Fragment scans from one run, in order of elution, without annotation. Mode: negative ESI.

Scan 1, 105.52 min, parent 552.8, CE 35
406.7:33 430.9:9 432.4:12 462.7:7 464.7:15 465.3:9 478.8:91 480.8:10 491.8:7 496.5:9 505.1:11 506.8:45 507.8:7 508.8:100 511.0:21 515.0:8 516.0:28 516.8:7 517.8:15 520.7:6 521.5:12 522.9:11 526.8:8 528.5:20 530.5:41 534.7:21 544.1:12 552.5:6

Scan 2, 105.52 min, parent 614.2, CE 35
430.9:8 465.6:8 467.5:20 468.6:13 479.9:8 508.7:24 523.8:79 525.9:27 538.1:9 539.8:28 541.1:9 542.8:9 562.4:16 568.0:14 569.5:89 570.7:38 577.2:39 578.2:51 580.3:16 582.8:18 584.8:23 586.7:24 587.6:13 590.9:17 591.8:12 595.5:28 600.5:100 605.0:25

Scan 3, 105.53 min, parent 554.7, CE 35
408.9:25 441.1:2 448.8:4 464.8:6 480.8:100 483.0:3 483.7:2 488.1:4 495.4:3 498.2:6 498.8:4 501.2:8 502.5:3 509.1:18 510.1:6 510.9:14 512.0:5 519.3:3 523.9:2 527.1:2 530.7:3 532.8:11 536.9:25 545.4:8 554.8:2

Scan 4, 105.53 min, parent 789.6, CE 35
613.8:63 643.7:13 654.8:8 655.9:18 657.7:38 671.8:8 688.5:17 699.6:64 701.7:14 715.6:17 717.2:12 720.0:4 725.9:19 727.8:17 733.2:26 736.5:28 743.7:47 745.4:100 746.7:14 747.6:79 752.9:44 755.4:73 757.6:16 762.1:13 766.2:29 767.9:45 771.1:29

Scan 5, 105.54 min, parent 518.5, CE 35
428.6:11 430.8:12 434.2:12 442.8:6 443.6:9 444.3:9 445.1:19 448.0:11 451.0:13 455.0:15 457.0:37 458.0:17 460.9:7 471.8:15 472.9:19 473.7:42 474.9:53 475.8:16 490.1:21 490.9:22 491.9:7 493.4:24 495.8:100 496.6:48 497.4:11 500.1:18 500.9:22 503.7:14

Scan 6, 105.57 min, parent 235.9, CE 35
145.9:100 191.9:8

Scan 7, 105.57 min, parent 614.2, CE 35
424.0:17 451.1:11 468.9:18 470.0:10 507.8:18 523.9:100 524.8:47 525.7:26 526.7:23 538.8:16 539.6:11 540.8:11 549.1:12 551.9:10 567.6:61 569.2:76 570.0:77 570.7:45 577.3:63 578.0:23 583.3:30 584.7:27 585.5:11 586.7:31 592.1:41 595.5:10 602.6:26 605.3:20

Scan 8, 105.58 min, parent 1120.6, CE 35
736.9:49 974.3:16 976.0:82 1021.6:100 1030.5:23 1046.2:31 1048.3:37 1049.7:8 1052.6:29 1074.7:78 1082.8:27 1102.4:36

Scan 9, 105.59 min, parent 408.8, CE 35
321.0:3 334.9:7 362.8:10 364.8:100 366.6:2 378.8:4 386.6:6 390.8:8 395.9:7 400.1:3

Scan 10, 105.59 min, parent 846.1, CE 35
629.9:15 658.8:12 699.8:25 700.6:8 718.4:10 724.1:9 728.6:17 740.3:20 746.8:9 755.7:100 756.6:43 757.6:9 767.6:12 770.8:13 771.8:14 774.8:17 777.3:15 778.2:22 779.4:66 782.4:11 789.1:16 799.6:51 800.7:85 801.7:58 802.6:33 808.0:54 818.6:16 831.0:49

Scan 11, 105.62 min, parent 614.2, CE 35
466.6:16 507.9:10 513.8:20 523.6:100 524.7:36 525.8:19 526.5:13 534.6:44 537.8:15 539.6:16 540.6:15 541.6:80 561.1:28 565.6:11 566.8:13 568.3:40 569.6:40 570.8:32 571.9:28 578.4:32 584.9:69 586.5:55 590.8:39 591.8:65 592.7:30 595.5:26 596.8:20 598.9:28

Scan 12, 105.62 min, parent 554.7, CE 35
380.9:6 391.1:2 408.8:19 439.4:3 464.8:6 466.8:5 472.2:6 480.2:12 480.9:100 491.5:2 492.9:7 496.1:3 498.7:6 507.9:4 508.8:5 510.2:16 511.0:21 517.8:2 518.5:4 525.9:9 531.8:21 532.7:18 536.8:4 539.7:2 554.7:3

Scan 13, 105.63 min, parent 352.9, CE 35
191.1:3 218.9:5 234.9:5 262.9:100 265.0:19 280.9:6 284.9:2 288.1:2 303.2:3 306.1:7 307.1:15 308.8:40 310.8:6 320.8:22 322.9:3 325.7:7 327.6:3 331.5:5 332.9:8 334.9:40 335.6:6 346.1:2 348.8:4 352.8:13

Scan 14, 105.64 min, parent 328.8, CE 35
133.1:6 139.0:8 179.2:6 182.9:100 282.9:2 284.9:41 286.9:6 301.0:16 306.9:6 309.9:5 310.8:24 311.4:11 319.7:6 320.3:4

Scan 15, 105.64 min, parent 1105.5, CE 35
874.1:57 885.6:12 959.6:100 1015.4:50 1031.5:67 1034.5:44 1041.2:11 1061.5:10 1062.8:8 1067.8:9 1071.3:16 1077.8:50 1086.0:28 1090.2:46 1105.7:12

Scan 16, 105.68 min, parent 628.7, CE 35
337.1:7 337.7:6 420.8:12 482.7:55 483.8:33 484.8:100 533.1:9 539.7:16 540.7:20 556.6:8 558.7:5 568.8:14 583.7:10 585.0:43 585.8:57 586.9:29 587.7:11 588.5:9 590.2:27 593.7:11 594.6:20 600.7:6 602.3:8 605.7:8 607.7:25 608.4:10 615.5:16 620.1:11

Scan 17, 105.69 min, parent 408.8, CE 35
263.1:3 334.8:7 336.5:6 351.9:3 362.8:21 364.8:100 379.4:2 386.5:3 390.9:8 394.2:2 395.0:3 395.7:6

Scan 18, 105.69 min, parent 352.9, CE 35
190.8:4 218.9:6 238.2:5 262.9:100 264.8:21 278.6:4 291.0:6 296.1:4 306.9:17 309.0:39 315.4:3 320.9:10 322.1:3 323.0:7 323.6:4 325.8:11 327.9:3 334.8:59 335.6:9 339.0:15 352.9:4

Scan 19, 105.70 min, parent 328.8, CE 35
138.9:29 181.6:2 182.9:100 185.0:5 188.2:3 220.9:2 231.0:2 255.2:6 260.9:3 284.3:2 284.9:90 294.3:4 296.7:6 299.0:4 310.8:22 311.5:4 313.5:2

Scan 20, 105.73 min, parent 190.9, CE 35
146.9:100

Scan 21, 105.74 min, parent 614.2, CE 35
377.1:6 463.6:8 467.9:7 507.6:8 508.7:9 523.8:56 524.9:14 526.3:5 540.6:4 557.6:7 567.9:10 569.2:35 569.8:100 570.7:31 573.1:13 577.3:15 578.3:14 579.2:9 583.0:32 583.8:6 584.8:9 587.1:7 591.1:10 593.8:8 596.0:8 596.6:19 600.7:11 601.8:8

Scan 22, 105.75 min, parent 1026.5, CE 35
734.7:7 879.9:9 880.6:100 887.7:10 936.5:19 940.4:4 968.6:3 992.4:5 1003.4:11 1004.7:20 1008.2:3

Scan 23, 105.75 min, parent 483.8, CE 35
191.9:4 292.9:5 336.9:100 337.9:38 365.6:3 378.8:5 404.2:2 408.9:4 410.1:4 418.8:2 419.8:4 427.9:3 437.7:4 439.0:12 440.0:11 440.9:4 447.8:5 451.8:2 452.6:7 461.3:17 462.3:5 465.2:4 465.9:9 469.6:5 470.5:4 474.4:3

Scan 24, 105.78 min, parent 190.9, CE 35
146.9:100

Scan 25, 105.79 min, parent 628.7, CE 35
190.9:2 292.9:3 335.8:4 336.9:18 482.6:100 483.3:2 514.9:2 524.1:3 536.9:4 554.9:5 576.6:5 580.9:4 582.7:9 584.5:20 586.0:9 592.1:4 593.5:8 599.0:3 601.7:5 605.6:2 606.7:5 608.3:3 610.8:5 612.6:7 613.8:14 614.7:3 628.8:4

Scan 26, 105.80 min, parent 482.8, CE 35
191.0:8 292.6:3 336.8:100 408.8:2 436.9:2 438.8:6 460.4:8 461.7:3 464.7:5 466.3:2 469.0:2

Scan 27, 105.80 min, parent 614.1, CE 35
467.4:80 501.8:19 508.6:58 523.8:56 524.7:30 525.9:35 539.4:46 540.7:31 545.3:22 551.3:24 556.2:67 561.3:29 567.8:29 568.8:100 569.8:100 570.7:90 574.3:36 576.2:19 581.3:21 583.1:22 585.6:30 587.0:30 589.5:19 590.7:23 591.6:66 592.8:27 596.6:32 598.9:36

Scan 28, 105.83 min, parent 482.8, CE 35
190.8:5 262.9:2 292.9:3 335.9:10 336.9:100 338.0:3 410.0:2 424.8:3 436.5:3 438.6:19 439.3:2 445.5:5 447.9:3 453.4:2 455.7:3 458.8:3 459.9:3 460.8:6 463.9:3 464.8:2 469.6:3 474.4:3 483.0:3

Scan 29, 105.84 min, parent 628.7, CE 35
262.5:3 336.3:7 336.9:27 482.7:100 538.7:3 554.3:6 556.9:4 563.9:2 574.8:2 579.5:2 582.9:23 583.9:13 585.0:3 592.2:7 598.3:6 599.9:9 603.7:3 606.2:7 607.4:6 610.7:8 619.4:5 626.6:2

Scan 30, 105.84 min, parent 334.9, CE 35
144.9:3 147.0:3 188.9:61 191.0:52 261.0:10 288.9:5 290.9:100 302.8:14 303.6:4 306.9:2 308.7:7 321.9:3

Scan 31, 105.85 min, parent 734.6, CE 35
514.8:4 588.7:31 619.5:3 644.8:7 652.2:4 660.8:100 678.4:3 688.4:5 689.0:6 689.8:9 690.7:9 698.0:4 699.7:2 703.1:2 711.4:2 715.4:9 716.6:4 718.8:6 734.4:5

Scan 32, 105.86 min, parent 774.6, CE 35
336.6:26 482.5:34 519.5:8 554.9:13 585.2:6 628.5:100 651.6:6 656.4:7 667.4:8 689.1:12 700.6:25 703.8:8 709.5:8 712.4:9 718.2:20 728.7:12 729.4:14 730.8:19 735.6:8 737.3:9 738.5:29 739.5:19 742.6:23 746.4:8 750.7:8 751.7:14 754.0:8 756.4:12

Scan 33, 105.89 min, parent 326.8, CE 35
136.8:8 180.8:100 182.9:4 226.7:5 252.8:6 255.1:4 282.9:48 294.7:33 296.9:17 299.3:4 300.0:3 308.7:9 314.9:2

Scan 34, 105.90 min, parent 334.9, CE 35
144.9:12 146.9:4 188.9:65 191.0:54 225.0:3 247.0:2 261.0:13 289.0:8 290.8:100 293.0:4 297.3:3 298.9:5 299.8:2 302.9:22 303.9:4 308.8:9 312.4:4 316.7:4 317.7:4

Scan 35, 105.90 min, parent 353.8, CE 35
263.9:5 266.1:3 307.9:100 309.7:8 335.9:8

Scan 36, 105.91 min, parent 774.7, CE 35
292.9:15 482.6:100 485.0:18 626.9:16 628.4:92 639.6:22 684.9:36 686.8:21 687.9:18 689.3:21 691.6:19 695.8:44 699.3:17 700.8:18 703.8:49 704.7:32 708.5:22 712.3:35 720.0:34 730.7:51 734.6:55 738.0:83 739.1:31 749.8:23 756.3:96 758.8:50 762.6:25 774.7:30

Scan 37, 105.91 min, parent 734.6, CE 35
537.4:2 586.6:3 588.8:65 616.9:10 660.7:100 664.0:7 667.8:2 669.7:2 690.5:10 691.4:3 698.5:10 701.3:4 704.6:4 706.3:10 711.8:12 712.4:5 713.1:13 720.0:7 721.3:6

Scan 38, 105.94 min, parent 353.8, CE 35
208.1:2 263.0:3 305.9:2 307.9:100 309.9:2 331.9:3 335.8:8

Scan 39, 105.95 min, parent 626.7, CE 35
337.1:20 480.5:100 482.9:56 494.9:23 499.4:19 508.8:15 535.7:26 536.8:46 538.8:25 542.2:21 545.3:23 552.9:68 554.9:53 556.0:22 560.5:13 567.9:14 572.6:24 579.7:14 580.7:52 581.8:30 583.1:19 591.9:29 595.7:16 596.8:15 604.2:54 605.4:35 608.7:26 611.3:15

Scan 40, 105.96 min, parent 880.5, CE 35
479.1:3 543.6:2 588.8:10 660.7:3 734.6:100 735.6:3 745.6:6 753.6:9 762.7:5 790.3:16 791.3:3 803.7:5 807.8:3 819.6:10 820.5:4 826.6:4 827.6:5 834.4:18 835.7:8 836.6:5 843.5:4 848.0:26 850.0:8 857.7:3 866.3:18

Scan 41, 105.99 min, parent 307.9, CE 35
217.8:2 219.9:4 234.0:2 263.9:100 289.8:7

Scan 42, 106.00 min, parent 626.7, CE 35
335.0:10 336.9:9 480.6:100 482.8:26 496.8:6 536.1:12 536.8:21 538.4:11 543.9:8 552.8:25 560.1:7 570.8:14 580.2:19 581.0:29 582.8:19 583.7:19 584.5:11 590.3:36 598.0:9 598.9:22 600.0:10 603.2:48 604.4:46 607.9:14 608.7:11 612.0:8 612.8:23 617.6:36

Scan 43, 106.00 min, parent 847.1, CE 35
541.6:17 626.7:11 645.2:8 697.6:11 700.8:15 701.5:14 734.6:14 756.4:100 757.6:72 759.0:27 773.7:99 784.2:14 787.8:12 789.4:15 795.6:17 800.6:97 801.5:93 802.9:69 808.8:26 816.9:15 818.3:36 819.8:58 823.8:54 824.4:29 825.0:48 826.0:63 828.4:87 831.0:55

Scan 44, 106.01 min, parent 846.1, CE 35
537.5:10 593.8:11 685.3:18 699.4:35 700.8:23 719.6:32 754.7:11 755.8:96 756.7:77 757.5:32 774.6:9 777.8:17 781.4:13 787.6:24 792.3:16 793.0:11 799.5:31 800.9:100 802.0:32 808.3:24 809.6:70 810.5:17 811.2:36 823.2:10 824.4:13 826.7:14 827.8:34 828.9:9

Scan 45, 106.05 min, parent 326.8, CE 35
136.8:6 180.8:100 281.0:4 282.8:38 285.9:2 294.9:24 295.8:3 296.8:15 305.2:4 308.8:13 310.8:8 314.9:4

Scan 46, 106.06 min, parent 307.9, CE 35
162.0:3 217.8:4 219.9:2 239.0:2 263.8:100 287.1:3 289.9:18

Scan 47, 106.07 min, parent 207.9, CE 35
161.9:2 164.0:100

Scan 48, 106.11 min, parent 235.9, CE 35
103.9:2 117.7:3 145.9:100 189.6:3 191.9:6

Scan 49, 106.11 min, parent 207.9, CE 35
161.9:3 163.9:100

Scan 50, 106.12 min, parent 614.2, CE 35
466.8:21 468.0:6 468.8:4 483.1:6 497.5:5 498.8:6 508.9:10 523.7:100 524.6:16 525.7:9 539.6:17 542.3:22 543.1:13 551.5:15 552.9:21 565.3:14 568.6:73 569.6:96 570.8:38 577.4:8 584.5:33 585.5:21 587.2:7 591.7:45 594.8:13 596.8:35 599.9:32 604.5:17

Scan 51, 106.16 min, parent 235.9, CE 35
101.8:2 145.9:100 191.5:6

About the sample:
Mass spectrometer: LTQ-FT (Thermo Fisher Scientific)
Sample: blank or medium control
Data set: LC-MS analysis of parsley
